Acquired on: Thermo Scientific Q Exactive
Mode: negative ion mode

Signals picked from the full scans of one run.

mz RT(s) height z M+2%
307.093 749 1.4e5 - -
220.946 750 3.0e5 - -
185.154 750 5.3e5 - -
221.155 750 2.6e5 - -
148.051 750 2.7e5 - -
116.972 751 2.6e5 - -
92.928 753 1.3e5 - -
221.155 755 1.2e5 - -
119.947 755 2.2e5 - -
152.986 755 1.8e5 - -
144.959 756 1.2e5 - -
136.051 757 5.4e5 - -
185.155 757 1.8e5 - -
184.994 757 1.6e5 - -
261.067 758 1.1e5 - -
144.957 759 2.6e5 - -
292.080 760 1.0e5 - -
145.069 760 2.9e5 - -
102.056 761 5.2e5 1 -
184.997 761 1.2e5 - -
166.996 761 2.0e5 - -
229.991 761 3.6e5 1 -
102.027 761 2.6e5 1 -
259.129 762 4.6e5 1 -
332.992 762 1.9e5 1 -
156.001 762 1.1e5 - -
253.086 762 3.3e5 - -
304.060 764 3.5e5 - -
185.028 764 2.8e5 - -
327.046 764 1.7e5 1 -
370.108 765 1.5e5 - -
413.046 765 1.4e5 1 -
303.001 765 1.3e5 - -
513.074 765 1.5e5 1 -
185.155 765 1.2e5 - -
144.957 765 2.7e5 - -
330.020 765 2.3e5 1 -
166.014 766 2.3e5 - -
491.093 766 1.8e5 1 -
145.069 766 2.8e5 - -
97.049 766 1.6e5 - -
144.959 766 1.7e5 - -
94.030 767 6.2e5 1 -
141.038 767 3.7e5 - -
269.002 768 3.0e5 - -
320.073 768 1.5e5 1 -
265.082 769 6.7e5 1 -
101.060 772 1.9e5 - -
290.088 772 1.9e5 1 -
119.947 772 1.8e5 - -
208.934 772 1.2e5 - -
76.970 772 1.1e5 - -
94.980 773 8.3e5 - -
254.015 773 1.4e5 - -
235.953 773 4.0e5 - -
250.981 774 1.2e5 - -
161.045 777 4.4e5 1 -
309.039 778 2.4e5 1 -
278.000 779 4.3e5 - -
362.102 779 2.0e5 1 -
243.092 779 1.1e5 - -
99.006 779 2.5e5 - -
156.023 779 1.1e5 - -
172.957 780 1.1e5 - -
124.010 780 1.2e5 - -
105.989 780 8.8e5 - -
131.046 781 1.3e5 - -
190.015 781 1.1e5 - -
192.990 782 1.2e5 - -
224.023 785 4.5e5 - -
320.047 785 1.8e5 - -
253.086 786 4.3e5 1 -
152.986 786 1.8e5 - -
292.080 788 1.8e5 - -
136.891 788 1.8e5 - -
140.964 788 1.3e5 - -
229.991 789 5.1e5 - -
332.992 789 4.6e5 - -
166.996 789 2.5e5 - -
227.936 789 1.7e5 - -
313.017 789 1.4e5 - -
148.991 789 1.2e5 - -
175.047 789 1.1e5 - -
112.985 789 1.1e5 - -
145.069 791 6.4e5 - -
269.002 791 2.6e5 - -
252.074 791 2.6e5 - -
101.056 791 1.6e5 - -
78.035 791 1.5e5 - -
141.070 791 1.3e5 - -
207.080 791 1.2e5 - -
83.025 793 7.7e5 - -
277.049 793 2.7e5 - -
151.018 793 1.3e5 - -
159.066 793 1.3e5 - -
330.130 795 1.2e5 - -
249.052 796 2.2e5 - -
188.138 796 1.8e5 - -
136.051 796 1.7e5 - -
192.990 796 1.1e5 - -
99.045 796 1.0e5 - -
198.061 797 7.8e5 1 -
118.009 797 6.4e5 - -
245.114 797 2.7e5 1 -
165.040 797 2.0e5 - -
153.981 797 1.8e5 - -
234.061 797 1.3e5 - -
273.034 797 1.0e5 - -
203.028 798 7.2e5 - -
259.091 798 6.8e5 1 -
119.976 798 5.0e5 - -
304.134 798 3.8e5 - -
200.067 798 3.1e5 - -
119.048 798 2.0e5 - -
176.009 798 1.8e5 - -
280.028 798 1.6e5 - -
292.016 798 1.5e5 - -
398.123 798 1.4e5 - -
260.062 798 1.3e5 - -
301.129 798 1.3e5 - -
356.171 798 1.1e5 - -
293.044 798 1.1e5 - -
200.054 799 7.9e5 1 -
217.003 799 2.6e5 - -
237.109 799 1.9e5 - -
86.024 799 1.7e5 - -
231.087 799 1.5e5 - -
114.936 799 1.5e5 - -
374.093 799 1.4e5 - -
100.004 800 1.2e5 - -
125.900 800 1.1e5 - -
118.010 801 7.3e5 1 -
302.045 801 4.0e5 1 -
101.060 801 1.7e5 - -
359.124 801 1.1e5 - -
134.894 803 5.6e5 - -
132.868 803 4.8e5 - -
142.020 803 4.0e5 - -
145.050 803 3.8e5 - -
273.052 803 3.7e5 - -
123.902 803 3.0e5 - -
203.023 803 3.0e5 - -
134.865 803 2.9e5 - -
148.991 803 2.5e5 - -
207.080 803 1.6e5 - -
122.975 803 1.5e5 - -
207.073 803 1.4e5 - -
140.962 803 1.2e5 - -
115.040 804 6.6e5 - -
231.098 804 6.0e5 1 7
308.098 804 5.4e5 1 -
202.072 804 4.8e5 1 -
135.030 804 2.1e5 - -
116.928 804 1.9e5 - -
311.108 804 1.4e5 - -
136.863 804 1.4e5 - -
224.803 804 1.3e5 - -
166.034 804 1.3e5 - -
118.092 806 4.4e5 - -
171.066 806 1.5e5 - -
204.051 806 1.1e5 - -
170.045 807 5.8e5 1 -
286.123 807 2.1e5 - -
286.102 807 1.3e5 - -
100.077 807 1.2e5 - -
316.140 808 1.5e5 - -
189.088 808 1.4e5 - -
275.113 808 1.3e5 - -
136.991 808 1.0e5 - -
256.082 809 7.1e5 1 -
250.992 809 3.2e5 - -
195.077 809 1.7e5 - -
208.057 809 1.1e5 - -
174.040 811 4.7e5 - -
99.009 811 3.6e5 - -
259.057 811 2.2e5 - -
138.970 811 1.9e5 - -
191.056 811 1.3e5 - -
302.124 811 1.3e5 - -
85.029 811 1.2e5 - -
313.113 811 1.2e5 - -
251.003 811 1.1e5 - -
784.148 812 9.0e5 1 9
288.109 812 6.8e5 1 -
367.056 812 6.5e5 - -
231.062 812 3.3e5 - -
336.050 812 3.1e5 - -
227.064 812 2.8e5 - -
130.998 812 2.8e5 - -
103.040 812 2.7e5 - -
156.027 812 1.3e5 - -
116.035 812 1.2e5 - -
355.018 812 1.2e5 - -
193.065 812 1.2e5 - -
285.084 812 1.2e5 - -
156.030 812 1.1e5 - -
346.125 812 1.1e5 - -
347.102 813 8.2e5 1 -
244.113 813 7.8e5 - -
664.116 813 5.5e5 1 -
555.977 813 4.3e5 1 49
177.040 813 3.5e5 - -
136.023 813 3.4e5 - -
471.082 813 3.0e5 - -
191.019 813 2.4e5 - -
457.069 813 2.2e5 - -
290.124 813 2.0e5 - -
145.119 813 2.0e5 - -
324.050 813 1.8e5 - -
258.072 813 1.7e5 - -
260.057 813 1.6e5 - -
286.050 813 1.5e5 - -
261.073 813 1.4e5 - -
314.097 813 1.2e5 - -
94.972 813 1.2e5 - -
260.070 813 1.2e5 - -
75.028 815 4.8e5 1 -
249.054 815 2.6e5 - -
438.082 815 2.6e5 - -
101.072 815 2.2e5 - -
459.085 815 2.0e5 - -
229.011 815 1.8e5 - -
125.035 815 1.6e5 - -
235.991 815 1.4e5 - -
205.071 815 1.4e5 - -
236.987 817 5.8e5 - -
262.093 817 4.0e5 - -
145.116 817 3.9e5 - -
74.044 817 3.0e5 - -
279.034 817 2.7e5 - -
383.114 817 2.2e5 - -
109.040 817 1.1e5 - -
246.042 818 8.0e5 - -
394.135 818 3.8e5 - -
635.142 818 3.2e5 - -
382.099 818 2.3e5 - -
337.057 818 2.3e5 - -
245.046 818 1.9e5 - -
131.046 818 1.8e5 - -
808.117 818 1.8e5 - -
611.144 818 1.4e5 - -
595.202 818 1.3e5 - -
228.099 818 1.2e5 - -
115.042 818 1.1e5 - -
274.025 818 1.0e5 - -
199.055 820 7.4e5 - -
308.992 820 6.2e5 - -
288.066 820 5.2e5 - -
147.043 820 4.9e5 - -
168.027 820 4.4e5 - -
104.001 820 4.4e5 - -
100.040 820 2.9e5 - -
254.078 820 2.7e5 - -
102.023 820 2.4e5 - -
267.072 820 2.3e5 - -
196.045 820 2.0e5 - -
210.088 820 1.8e5 - -
102.088 820 1.7e5 - -
128.080 820 1.5e5 - -
475.111 820 1.2e5 - -
160.007 820 1.2e5 - -
402.163 820 1.2e5 - -
521.131 821 7.0e5 1 -
275.021 821 4.5e5 - -
228.049 821 2.6e5 - -
129.055 821 2.6e5 - -
293.099 821 1.9e5 - -
315.081 821 1.8e5 - -
280.012 821 1.7e5 - -
218.103 821 1.5e5 - -
363.098 821 1.5e5 - -
289.177 821 1.4e5 - -
143.046 821 1.3e5 - -
455.096 821 1.3e5 - -
233.077 821 1.1e5 - -
403.148 823 8.8e5 - -
72.993 823 6.3e5 - -
563.178 823 5.6e5 1 -
129.067 823 5.0e5 - -
276.108 823 3.5e5 - -
92.975 823 2.8e5 - -
766.107 823 2.7e5 - -
106.039 823 2.2e5 - -
127.988 823 2.1e5 - -
651.115 823 2.0e5 - -
155.046 823 1.4e5 - -
105.032 823 1.2e5 - -
228.036 823 1.1e5 - -
361.138 825 4.1e5 - -
104.001 825 3.8e5 - -
563.123 825 3.1e5 - -
331.055 825 2.9e5 - -
88.988 825 1.9e5 - -
186.038 825 1.5e5 - -
245.114 825 1.4e5 - -
281.058 825 1.1e5 - -
184.001 826 8.9e5 - -
244.022 826 5.7e5 - -
292.072 826 3.8e5 - -
142.051 826 3.6e5 - -
289.044 826 2.5e5 - -
78.958 826 1.6e5 - -
471.150 826 1.5e5 - -
114.019 826 1.3e5 - -
294.069 826 1.2e5 - -
211.012 826 1.2e5 - -
365.050 826 1.1e5 - -
414.093 828 7.5e5 - -
157.051 828 5.6e5 - -
93.045 828 2.7e5 - -
79.957 828 1.6e5 - -
318.096 828 1.4e5 - -
152.995 828 1.3e5 - -
198.017 830 7.5e5 - -
120.012 830 7.2e5 - -
281.978 830 5.7e5 - -
353.077 830 3.6e5 - -
130.051 830 3.5e5 - -
136.088 830 3.3e5 - -
180.077 830 2.9e5 - -
243.038 830 2.6e5 - -
295.994 830 2.4e5 - -
247.093 830 2.0e5 - -
258.038 830 1.9e5 - -
203.067 830 1.9e5 - -
470.142 830 1.5e5 - -
357.046 830 1.5e5 - -
143.071 830 1.3e5 - -
512.070 830 1.2e5 - -
349.981 830 1.1e5 - -
335.065 830 1.1e5 - -
96.976 830 1.1e5 - -
158.938 831 7.5e5 - -
112.937 831 6.5e5 - -
381.988 831 5.8e5 - -
281.107 831 5.7e5 1 -
247.033 831 5.6e5 - -
110.072 831 5.5e5 - -
224.165 831 4.9e5 - -
104.068 831 4.7e5 - -
302.533 831 4.7e5 2 -
410.002 831 3.3e5 - -
137.035 831 3.2e5 - -
155.059 831 3.1e5 - -
297.060 831 2.8e5 - -
230.007 831 2.6e5 - -
204.986 831 2.2e5 - -
145.098 831 1.7e5 - -
379.955 831 1.5e5 - -
169.985 831 1.4e5 - -
300.192 831 1.1e5 - -
267.963 833 8.4e5 1 13
272.065 833 8.3e5 1 -
134.047 833 5.0e5 - -
342.070 833 3.8e5 - -
442.009 833 3.8e5 - -
612.094 833 3.1e5 - -
263.097 833 2.6e5 - -
261.049 833 2.6e5 - -
299.989 833 2.3e5 - -
337.945 833 2.2e5 - -
299.002 833 2.2e5 - -
457.020 833 2.2e5 - -
97.977 833 2.0e5 - -
435.921 833 1.3e5 - -
239.968 833 1.3e5 - -
216.027 834 8.8e5 - -
644.029 834 8.5e5 1 8
134.943 834 5.8e5 - -
208.962 834 3.7e5 - -
172.001 834 3.7e5 - -
370.042 834 2.7e5 - -
365.939 834 2.6e5 - -
742.006 834 2.1e5 - -
379.144 834 2.0e5 - -
650.049 834 1.9e5 - -
495.942 834 1.5e5 - -
779.961 834 1.3e5 - -
144.973 834 1.2e5 - -
440.047 834 1.2e5 - -
301.947 834 1.1e5 - -
252.039 836 7.3e5 - -
212.957 836 5.7e5 - -
397.966 836 3.0e5 - -
444.032 836 3.0e5 - -
479.965 836 2.4e5 - -
350.016 836 1.9e5 - -
184.092 836 1.7e5 - -
255.096 836 1.3e5 - -
338.928 836 1.1e5 - -
566.122 836 1.0e5 - -
550.877 838 8.0e5 1 38
354.925 838 5.9e5 - -
256.947 838 4.4e5 - -
159.965 838 3.2e5 - -
350.869 838 3.0e5 - -
394.859 838 2.2e5 - -
650.853 838 2.2e5 - -
328.900 838 2.2e5 - -
688.811 838 2.0e5 - -
